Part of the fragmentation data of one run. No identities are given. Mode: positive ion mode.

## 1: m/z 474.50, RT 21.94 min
mz & Abund \\
223.1691 & 1.00 \\
389.3399 & 0.53 \\
395.3484 & 0.65 \\
413.3382 & 0.63 \\
415.3542 & 0.56 \\
417.3683 & 0.55 \\
431.3522 & 0.99 \\
433.3649 & 0.55 \\
447.3459 & 0.91 \\
449.3603 & 0.84 \\
457.3641 & 0.55 \\
463.3428 & 0.57 \\
465.3584 & 0.58 \\
467.3719 & 0.88 \\

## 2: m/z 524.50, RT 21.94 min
mz & Abund \\
475.3778 & 0.36 \\
485.3948 & 0.37 \\
493.3860 & 0.32 \\
501.3913 & 0.80 \\
502.3966 & 0.33 \\
503.4058 & 1.00 \\
504.4103 & 0.44 \\
505.3278 & 0.50 \\
507.3456 & 0.33 \\
515.3698 & 0.39 \\
517.3850 & 0.48 \\
519.3993 & 0.59 \\
521.4177 & 0.94 \\
522.4214 & 0.47 \\

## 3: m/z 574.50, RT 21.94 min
mz & Abund \\
279.2303 & 0.30 \\
521.4193 & 0.36 \\
539.4286 & 0.22 \\
550.6278 & 0.37 \\
551.3695 & 0.31 \\
551.6260 & 0.19 \\
555.3460 & 0.20 \\
557.3596 & 0.50 \\
558.3632 & 0.21 \\
559.3824 & 0.69 \\
560.3886 & 0.24 \\
561.4102 & 1.00 \\
562.4142 & 0.38 \\
563.4176 & 0.24 \\

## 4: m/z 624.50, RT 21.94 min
mz & Abund \\
601.4791 & 0.47 \\
603.4009 & 0.90 \\
604.4040 & 0.43 \\
605.4205 & 0.97 \\
607.4402 & 0.54 \\
609.4538 & 0.78 \\
610.1791 & 0.43 \\
611.4332 & 0.44 \\
613.4348 & 0.54 \\
615.4426 & 0.75 \\
616.4409 & 0.45 \\
617.4513 & 1.00 \\
618.4609 & 0.44 \\
619.4755 & 0.89 \\

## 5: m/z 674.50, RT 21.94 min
mz & Abund \\
650.4453 & 0.41 \\
651.4561 & 0.90 \\
652.4520 & 0.40 \\
653.4530 & 0.28 \\
655.4232 & 0.24 \\
657.4081 & 0.30 \\
659.4107 & 0.36 \\
661.4224 & 0.43 \\
663.4447 & 1.00 \\
664.4459 & 0.49 \\
665.4387 & 0.36 \\
667.4138 & 0.21 \\
671.4073 & 0.25 \\
672.5148 & 0.38 \\

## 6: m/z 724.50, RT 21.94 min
mz & Abund \\
184.0735 & 1.00 \\
701.3987 & 0.23 \\
703.4585 & 0.15 \\
703.5803 & 0.33 \\
704.5604 & 0.28 \\
707.5039 & 0.47 \\
708.4999 & 0.15 \\
709.4850 & 0.17 \\
715.4435 & 0.17 \\
716.5518 & 0.31 \\
717.4742 & 0.19 \\
717.5608 & 0.17 \\
718.5511 & 0.17 \\
719.4835 & 0.17 \\

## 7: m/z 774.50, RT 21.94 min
mz & Abund \\
184.0743 & 0.92 \\
751.5630 & 0.28 \\
754.5390 & 0.28 \\
756.5583 & 1.00 \\
757.5541 & 0.56 \\
758.5453 & 0.30 \\
759.4820 & 0.38 \\
760.5729 & 0.50 \\
764.5311 & 0.28 \\
767.5473 & 0.80 \\
768.5430 & 0.71 \\
769.5515 & 0.44 \\
770.5389 & 0.30 \\
772.5680 & 0.30 \\

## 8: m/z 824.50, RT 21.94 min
mz & Abund \\
184.0727 & 0.36 \\
803.4927 & 0.39 \\
804.5508 & 0.50 \\
805.5547 & 0.38 \\
806.5657 & 1.00 \\
807.5715 & 0.56 \\
808.5645 & 0.26 \\
809.5444 & 0.19 \\
815.5529 & 0.23 \\
817.5665 & 0.23 \\
818.5161 & 0.28 \\
819.5196 & 0.22 \\
820.5265 & 0.34 \\
822.5607 & 0.34 \\

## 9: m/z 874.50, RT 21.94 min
mz & Abund \\
575.5033 & 0.49 \\
603.5328 & 0.59 \\
851.5459 & 0.56 \\
852.5604 & 0.41 \\
853.5349 & 0.35 \\
854.5656 & 0.47 \\
855.5597 & 0.36 \\
857.5225 & 0.46 \\
866.5724 & 1.00 \\
867.5791 & 0.63 \\
870.6054 & 0.89 \\
871.6092 & 0.72 \\
872.5887 & 0.33 \\
874.4996 & 0.45 \\

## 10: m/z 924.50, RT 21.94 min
mz & Abund \\
627.5302 & 0.25 \\
901.5212 & 0.45 \\
902.5208 & 0.30 \\
903.5214 & 0.14 \\
909.5370 & 0.17 \\
910.6017 & 0.54 \\
911.4575 & 0.18 \\
911.6112 & 0.30 \\
912.5910 & 0.13 \\
913.4449 & 0.15 \\
914.6378 & 1.00 \\
915.6401 & 0.67 \\
916.6532 & 0.27 \\
922.5714 & 0.12 \\

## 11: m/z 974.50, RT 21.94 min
mz & Abund \\
307.2657 & 0.16 \\
507.2870 & 0.13 \\
523.2667 & 0.12 \\
545.2405 & 0.17 \\
951.5840 & 0.12 \\
954.6385 & 0.37 \\
955.6572 & 0.22 \\
956.6084 & 0.11 \\
957.6198 & 0.16 \\
958.6740 & 1.00 \\
959.6720 & 0.64 \\
960.6611 & 0.16 \\
963.6213 & 0.13 \\
970.5981 & 0.11 \\

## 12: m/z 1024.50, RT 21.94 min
mz & Abund \\
561.2231 & 0.21 \\
561.4157 & 0.27 \\
577.3818 & 0.21 \\
599.3684 & 0.21 \\
1002.6950 & 1.00 \\
1003.6956 & 0.46 \\
1004.6347 & 0.23 \\
1005.6581 & 0.23 \\
1012.5583 & 0.16 \\
1017.6485 & 0.24 \\
1019.5959 & 0.33 \\
1020.6046 & 0.24 \\
1021.6524 & 0.20 \\
1022.7670 & 0.19 \\

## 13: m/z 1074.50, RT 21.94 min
mz & Abund \\
561.4222 & 0.20 \\
577.3829 & 0.28 \\
637.3347 & 0.18 \\
1051.6609 & 0.18 \\
1055.6438 & 0.17 \\
1059.6517 & 0.15 \\
1062.6774 & 0.15 \\
1063.6581 & 0.24 \\
1064.6290 & 0.21 \\
1065.6152 & 0.14 \\
1067.6561 & 1.00 \\
1068.6636 & 0.54 \\
1069.6390 & 0.26 \\
1070.6567 & 0.29 \\

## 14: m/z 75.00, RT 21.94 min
mz & Abund \\
51.0219 & 0.11 \\
53.0025 & 0.14 \\
53.0376 & 0.10 \\
56.0474 & 0.04 \\
58.0282 & 0.06 \\
58.0636 & 0.04 \\
59.0496 & 1.00 \\
60.0453 & 0.15 \\
61.0321 & 0.09 \\
65.0375 & 0.04 \\
67.0518 & 0.11 \\
69.0441 & 0.19 \\
70.0632 & 0.07 \\
72.0806 & 0.04 \\

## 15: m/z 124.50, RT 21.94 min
mz & Abund \\
58.0653 & 0.36 \\
59.0476 & 1.00 \\
65.0383 & 0.56 \\
67.0501 & 0.24 \\
72.0793 & 0.25 \\
73.0629 & 0.31 \\
77.0393 & 0.39 \\
79.0531 & 0.28 \\
91.0523 & 0.29 \\
107.0721 & 0.27 \\
108.0774 & 0.42 \\
118.0859 & 0.76 \\
121.0278 & 0.27 \\
122.0943 & 0.30 \\

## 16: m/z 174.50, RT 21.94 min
mz & Abund \\
57.0688 & 0.10 \\
73.0625 & 0.10 \\
79.0535 & 0.08 \\
91.0527 & 0.09 \\
93.0621 & 0.09 \\
102.0908 & 0.12 \\
105.0677 & 0.07 \\
149.0222 & 0.20 \\
158.0977 & 0.09 \\
158.1542 & 1.00 \\
159.1573 & 0.14 \\
163.0401 & 0.08 \\
163.1266 & 0.11 \\
170.0984 & 0.09 \\

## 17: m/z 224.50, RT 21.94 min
mz & Abund \\
67.0554 & 0.24 \\
81.0699 & 0.22 \\
91.0552 & 0.23 \\
93.0703 & 0.32 \\
95.0860 & 0.23 \\
121.1012 & 0.29 \\
149.0239 & 0.85 \\
163.1497 & 0.28 \\
205.1580 & 1.00 \\
206.1631 & 0.19 \\
207.1744 & 0.27 \\
217.1052 & 0.30 \\
219.1767 & 0.27 \\
220.1816 & 0.26 \\

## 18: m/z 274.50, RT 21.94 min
mz & Abund \\
57.0699 & 0.06 \\
67.0536 & 0.08 \\
81.0696 & 0.08 \\
95.0846 & 0.09 \\
121.1008 & 0.05 \\
133.0993 & 0.04 \\
135.1157 & 0.05 \\
149.0232 & 1.00 \\
150.0264 & 0.09 \\
205.0871 & 0.06 \\
245.2244 & 0.04 \\
256.3012 & 0.06 \\
263.2373 & 0.07 \\
270.2794 & 0.18 \\

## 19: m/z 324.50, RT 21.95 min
mz & Abund \\
57.0690 & 0.11 \\
71.0841 & 0.10 \\
85.0995 & 0.05 \\
95.0834 & 0.11 \\
109.0993 & 0.06 \\
185.1169 & 0.09 \\
239.2354 & 0.29 \\
240.2377 & 0.10 \\
241.1797 & 0.07 \\
257.2450 & 0.06 \\
312.3618 & 0.22 \\
313.2733 & 1.00 \\
314.2761 & 0.25 \\
315.2511 & 0.13 \\

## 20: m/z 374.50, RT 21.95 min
mz & Abund \\
149.0223 & 0.70 \\
277.1444 & 0.28 \\
319.2968 & 0.19 \\
337.3127 & 0.19 \\
343.2609 & 0.18 \\
353.2654 & 1.00 \\
354.2668 & 0.31 \\
354.3313 & 0.32 \\
355.2740 & 0.19 \\
356.2627 & 0.20 \\
357.1600 & 0.20 \\
357.2762 & 0.19 \\
363.3077 & 0.40 \\
369.2387 & 0.40 \\

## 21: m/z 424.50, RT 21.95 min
mz & Abund \\
385.3087 & 0.29 \\
387.3241 & 0.82 \\
388.3281 & 0.29 \\
389.3391 & 0.43 \\
401.3388 & 0.33 \\
403.3478 & 0.61 \\
405.3415 & 1.00 \\
407.3225 & 0.38 \\
411.3238 & 0.53 \\
413.3421 & 0.42 \\
415.3464 & 0.37 \\
417.3425 & 0.43 \\
419.3304 & 0.37 \\
421.3387 & 0.44 \\

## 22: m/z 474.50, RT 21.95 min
mz & Abund \\
223.1679 & 1.00 \\
395.3488 & 0.62 \\
413.3413 & 0.65 \\
415.3578 & 0.57 \\
417.3683 & 0.60 \\
429.3396 & 0.54 \\
431.3521 & 0.97 \\
433.3654 & 0.60 \\
447.3454 & 0.94 \\
449.3597 & 0.83 \\
463.3442 & 0.58 \\
465.3615 & 0.59 \\
467.3712 & 0.87 \\
469.3287 & 0.55 \\

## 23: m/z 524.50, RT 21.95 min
mz & Abund \\
475.3802 & 0.30 \\
485.3979 & 0.37 \\
493.3885 & 0.30 \\
501.3925 & 0.80 \\
503.4095 & 1.00 \\
504.4131 & 0.44 \\
505.3296 & 0.48 \\
507.3532 & 0.31 \\
515.3710 & 0.41 \\
517.3881 & 0.49 \\
519.4011 & 0.62 \\
520.4069 & 0.29 \\
521.4190 & 1.00 \\
522.4244 & 0.53 \\

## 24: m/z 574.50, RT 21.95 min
mz & Abund \\
279.2312 & 0.28 \\
521.4181 & 0.34 \\
539.4315 & 0.19 \\
550.6279 & 0.36 \\
551.3696 & 0.31 \\
553.3841 & 0.23 \\
555.3499 & 0.16 \\
557.3586 & 0.43 \\
558.3664 & 0.17 \\
559.3828 & 0.54 \\
560.3909 & 0.22 \\
561.4106 & 1.00 \\
562.4135 & 0.38 \\
563.4186 & 0.21 \\

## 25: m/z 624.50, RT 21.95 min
mz & Abund \\
601.4807 & 0.52 \\
603.4090 & 0.90 \\
605.4247 & 1.00 \\
606.4326 & 0.50 \\
607.4387 & 0.62 \\
609.4592 & 0.85 \\
610.1843 & 0.46 \\
611.4332 & 0.58 \\
613.4377 & 0.64 \\
615.4500 & 0.96 \\
617.4583 & 0.98 \\
618.4636 & 0.60 \\
619.4764 & 0.95 \\
621.4143 & 0.46 \\

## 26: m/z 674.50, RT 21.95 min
mz & Abund \\
607.3958 & 0.22 \\
650.4465 & 0.37 \\
651.4597 & 1.00 \\
652.4587 & 0.54 \\
655.4186 & 0.29 \\
657.4236 & 0.40 \\
659.4215 & 0.42 \\
661.4216 & 0.39 \\
663.4503 & 0.97 \\
664.4525 & 0.62 \\
665.4369 & 0.56 \\
667.4523 & 0.27 \\
671.4310 & 0.30 \\
672.5266 & 0.47 \\

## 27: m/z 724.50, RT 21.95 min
mz & Abund \\
184.0731 & 1.00 \\
701.4002 & 0.30 \\
703.4526 & 0.14 \\
703.5770 & 0.47 \\
704.5712 & 0.33 \\
706.5394 & 0.13 \\
707.5066 & 0.31 \\
708.5092 & 0.17 \\
709.4416 & 0.14 \\
715.4596 & 0.36 \\
716.5521 & 0.32 \\
717.5533 & 0.46 \\
721.5146 & 0.23 \\
722.4980 & 0.25 \\

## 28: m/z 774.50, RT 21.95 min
mz & Abund \\
184.0734 & 0.81 \\
751.5597 & 0.26 \\
755.5245 & 0.23 \\
756.5547 & 1.00 \\
757.5587 & 0.57 \\
758.5526 & 0.33 \\
759.4796 & 0.31 \\
760.5710 & 0.51 \\
761.5745 & 0.30 \\
767.5422 & 0.67 \\
768.5381 & 0.39 \\
769.5415 & 0.33 \\
771.5319 & 0.25 \\
772.5662 & 0.23 \\

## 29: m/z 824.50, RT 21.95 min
mz & Abund \\
184.0734 & 0.40 \\
803.4861 & 0.29 \\
804.5579 & 0.51 \\
805.5514 & 0.33 \\
806.5664 & 1.00 \\
807.5773 & 0.65 \\
808.5723 & 0.27 \\
814.5835 & 0.21 \\
815.5544 & 0.25 \\
817.5425 & 0.25 \\
818.5125 & 0.39 \\
819.5214 & 0.28 \\
820.5390 & 0.25 \\
822.5541 & 0.35 \\

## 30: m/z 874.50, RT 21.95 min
mz & Abund \\
575.4938 & 0.43 \\
603.5323 & 0.51 \\
851.5477 & 0.97 \\
852.5408 & 0.44 \\
854.5453 & 0.50 \\
855.5447 & 0.39 \\
857.5299 & 0.45 \\
858.5269 & 0.41 \\
859.5498 & 0.42 \\
866.5808 & 1.00 \\
867.5859 & 0.67 \\
870.6104 & 0.97 \\
871.6042 & 0.68 \\
874.4894 & 0.80 \\

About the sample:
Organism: Homo sapiens
Instrument: TripleTOF 5600+
Study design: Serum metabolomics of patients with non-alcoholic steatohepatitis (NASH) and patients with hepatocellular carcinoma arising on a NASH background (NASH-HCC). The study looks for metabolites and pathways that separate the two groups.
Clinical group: NASH with hepatocellular carcinoma
Material: serum
Method: SWATH positive mode
Dataset: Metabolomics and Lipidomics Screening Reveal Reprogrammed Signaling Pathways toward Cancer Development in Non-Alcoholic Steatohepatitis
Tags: NASH, HCC, Cancer, Metabolomics
